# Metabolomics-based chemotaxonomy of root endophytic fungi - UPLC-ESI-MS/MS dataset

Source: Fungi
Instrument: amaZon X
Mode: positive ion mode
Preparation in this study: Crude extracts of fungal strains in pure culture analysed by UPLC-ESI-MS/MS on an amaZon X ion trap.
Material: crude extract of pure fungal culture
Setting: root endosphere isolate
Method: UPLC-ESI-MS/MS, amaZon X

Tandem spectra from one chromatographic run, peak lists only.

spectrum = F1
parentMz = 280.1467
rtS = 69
|Peak m/z|I|
|---|---|
|180.049|1000|
|153.077|127|
|182.036|124|
|148.041|61|
|181.104|60|
|252.133|60|
|249.061|50|
|219.029|37|
|230.070|34|
|263.175|34|
|262.081|30|
|120.085|27|
|150.018|26|
|248.030|25|

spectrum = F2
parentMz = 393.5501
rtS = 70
|Peak m/z|I|
|---|---|
|268.123|1000|
|269.191|428|
|267.125|286|
|335.289|161|
|251.192|143|
|376.311|138|
|309.179|131|
|375.174|128|
|377.274|126|
|199.095|86|
|305.251|82|
|376.038|75|
|265.206|70|
|291.174|64|

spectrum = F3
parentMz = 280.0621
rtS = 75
|Peak m/z|I|
|---|---|
|180.026|1000|
|153.112|146|
|182.029|133|
|249.188|60|
|245.148|55|
|252.073|52|
|219.004|40|
|181.087|38|
|189.020|36|
|263.209|36|
|168.035|29|
|148.025|28|
|153.937|26|
|150.040|25|

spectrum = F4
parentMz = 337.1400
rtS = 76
|Peak m/z|I|
|---|---|
|205.084|1000|
|267.021|943|
|189.024|714|
|249.067|401|
|231.042|285|
|143.053|219|
|206.069|203|
|221.062|173|
|268.084|127|
|319.056|82|
|250.026|70|
|203.077|68|
|115.077|65|
|232.002|56|

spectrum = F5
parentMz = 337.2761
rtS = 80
|Peak m/z|I|
|---|---|
|205.063|1000|
|267.056|633|
|189.033|517|
|249.044|257|
|231.043|229|
|143.077|203|
|206.089|169|
|221.062|113|
|268.045|96|
|190.024|85|
|232.062|56|
|250.020|47|
|115.122|32|
|319.193|27|

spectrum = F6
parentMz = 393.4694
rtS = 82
|Peak m/z|I|
|---|---|
|268.169|1000|
|269.139|332|
|267.135|283|
|211.143|122|
|335.207|115|
|376.347|102|
|251.120|100|
|283.132|86|
|199.075|81|
|375.233|61|
|374.137|60|
|213.160|60|
|309.183|58|
|324.939|51|

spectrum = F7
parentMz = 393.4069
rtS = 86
|Peak m/z|I|
|---|---|
|268.131|1000|
|269.138|370|
|267.149|296|
|335.161|247|
|199.081|149|
|376.185|143|
|251.088|115|
|377.008|107|
|270.088|100|
|173.085|83|
|309.226|82|
|333.143|82|
|291.129|75|
|375.205|74|

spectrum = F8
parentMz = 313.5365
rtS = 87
|Peak m/z|I|
|---|---|
|257.221|1000|
|294.222|503|
|123.124|493|
|267.031|475|
|296.142|309|
|289.803|283|
|239.171|237|
|282.773|231|
|151.153|231|
|143.991|224|
|172.087|204|
|295.155|201|
|283.922|199|
|253.935|183|

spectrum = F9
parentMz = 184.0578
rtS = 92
|Peak m/z|I|
|---|---|
|142.100|1000|
|128.098|382|
|165.050|105|
|121.155|101|
|124.125|91|
|166.056|68|
|127.022|66|
|143.061|48|
|159.935|46|
|150.024|29|
|140.031|28|
|167.897|25|
|167.037|23|
|164.841|22|

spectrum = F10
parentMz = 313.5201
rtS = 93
|Peak m/z|I|
|---|---|
|257.200|1000|
|295.132|670|
|150.980|637|
|249.006|636|
|296.324|632|
|253.891|625|
|256.853|593|
|268.063|566|
|260.118|549|
|278.949|528|
|294.200|464|
|103.056|414|
|293.905|402|
|252.050|389|

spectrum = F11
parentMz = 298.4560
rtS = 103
|Peak m/z|I|
|---|---|
|280.058|1000|
|180.052|498|
|281.055|130|
|279.239|81|
|153.075|39|
|180.966|23|
|268.994|18|
|182.002|18|
|252.102|17|
|263.168|16|
|147.988|16|
|247.142|13|
|186.984|13|
|262.236|12|

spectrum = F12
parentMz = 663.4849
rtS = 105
|Peak m/z|I|
|---|---|
|607.253|1000|
|551.288|521|
|608.289|399|
|552.296|193|
|495.123|85|
|334.184|76|
|496.239|69|
|607.660|61|
|599.901|52|
|553.247|51|
|549.225|49|
|618.855|45|
|485.729|45|
|335.165|45|
